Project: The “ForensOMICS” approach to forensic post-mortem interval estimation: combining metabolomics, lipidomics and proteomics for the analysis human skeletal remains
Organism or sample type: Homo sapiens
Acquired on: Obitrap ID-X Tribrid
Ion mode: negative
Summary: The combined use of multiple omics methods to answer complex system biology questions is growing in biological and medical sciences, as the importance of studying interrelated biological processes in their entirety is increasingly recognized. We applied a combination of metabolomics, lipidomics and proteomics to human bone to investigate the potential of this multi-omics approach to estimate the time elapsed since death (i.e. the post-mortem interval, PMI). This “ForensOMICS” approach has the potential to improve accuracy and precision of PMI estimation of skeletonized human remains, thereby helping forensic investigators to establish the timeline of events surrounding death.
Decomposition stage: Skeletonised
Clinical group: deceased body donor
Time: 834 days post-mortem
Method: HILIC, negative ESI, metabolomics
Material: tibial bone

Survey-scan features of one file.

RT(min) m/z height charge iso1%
6.51 664.477 9.1e4 - -
6.51 853.539 6.6e4 1 47
6.51 839.617 5.8e4 - -
6.51 813.020 5.8e4 - -
6.51 826.297 5.7e4 - -
6.51 519.476 4.0e4 - -
6.51 814.011 2.7e4 - -
6.52 913.626 1.4e5 1 58
6.52 1067.794 1.4e5 1 64
6.52 985.683 8.7e4 1 57
6.52 932.605 7.0e4 - -
6.52 481.460 4.8e4 - -
6.52 472.398 4.8e4 - -
6.52 955.593 4.6e4 - -
6.53 885.595 7.4e4 1 72
6.53 927.643 5.0e4 1 57
6.54 919.542 9.1e4 1 68
6.54 855.537 6.2e4 1 65
6.54 760.555 4.4e4 - -
6.55 931.601 1.3e5 - -
6.55 850.549 1.0e5 1 27
6.55 495.282 6.0e4 - -
6.55 837.544 4.3e4 - -
6.55 905.585 2.7e4 - -
6.56 747.596 6.7e4 1 61
6.57 833.612 6.9e4 - -
6.58 841.565 5.8e4 1 66
6.59 874.714 7.4e4 1 63
6.59 603.425 3.5e4 - -
6.60 662.472 4.6e4 1 38
6.60 661.468 4.0e4 - -
6.62 743.526 3.1e4 - -
6.63 737.554 1.3e5 1 46
6.63 959.610 7.9e4 1 81
6.63 945.612 2.8e4 - -
6.63 886.461 2.8e4 - -
6.64 835.606 1.6e5 - -
6.64 779.587 5.6e4 - -
6.64 491.248 3.7e4 - -
6.64 773.531 3.4e4 - -
6.64 862.625 3.2e4 - -
6.65 702.541 6.2e4 - -
6.65 588.835 3.5e4 - -
6.66 466.300 7.3e4 1 28
6.66 526.866 3.1e4 - -
6.70 521.455 5.6e4 1 46
6.70 775.949 4.2e4 2 95
6.71 756.476 8.9e4 1 45
6.71 824.464 4.2e4 1 48
6.71 660.530 4.0e4 - -
6.71 852.594 3.6e4 - -
6.72 739.534 1.2e5 1 46
6.72 561.450 6.1e4 1 41
6.72 802.557 5.5e4 1 58
6.72 762.941 3.5e4 2 81
6.74 572.497 2.8e4 - -
6.75 714.504 5.7e4 - -
6.75 508.470 3.3e4 - -
6.75 687.576 2.8e4 - -
6.76 598.513 1.0e5 1 39
6.76 593.487 9.4e4 1 37
6.76 761.531 8.3e4 1 55
6.76 679.560 6.3e4 1 42
6.76 633.481 5.0e4 1 44
6.76 613.477 4.7e4 - -
6.77 708.612 1.2e5 1 51
6.77 571.494 9.7e4 - -
6.77 586.458 9.3e4 1 35
6.77 698.583 6.5e4 - -
6.77 1034.743 5.5e4 1 51
6.77 633.341 5.1e4 - -
6.77 495.476 4.0e4 1 49
6.77 663.527 3.9e4 - -
6.77 725.602 3.8e4 - -
6.77 567.454 3.8e4 - -
6.77 811.538 3.5e4 - -
6.77 710.464 3.3e4 1 57
6.77 620.453 3.3e4 - -
6.77 666.460 3.0e4 - -
6.77 705.552 2.8e4 - -
6.78 715.507 3.8e4 - -
6.78 588.511 3.4e4 - -
6.78 1026.716 3.1e4 - -
6.78 676.483 3.0e4 - -
6.78 762.580 2.7e4 - -
6.79 787.547 6.2e4 1 39
6.80 812.677 5.8e4 1 58
6.80 812.545 4.6e4 1 52
6.80 603.460 4.4e4 - -
6.80 633.504 1.4e5 1 38
6.80 828.573 6.8e4 1 64
6.80 509.455 6.5e4 1 46
6.80 655.524 3.8e4 1 45
6.81 730.490 1.2e5 1 56
6.81 807.620 1.1e5 1 61
6.81 584.487 9.5e4 1 32
6.81 570.507 8.6e4 1 27
6.81 684.501 8.2e4 1 57
6.81 1024.715 5.9e4 1 68
6.81 606.322 5.4e4 - -
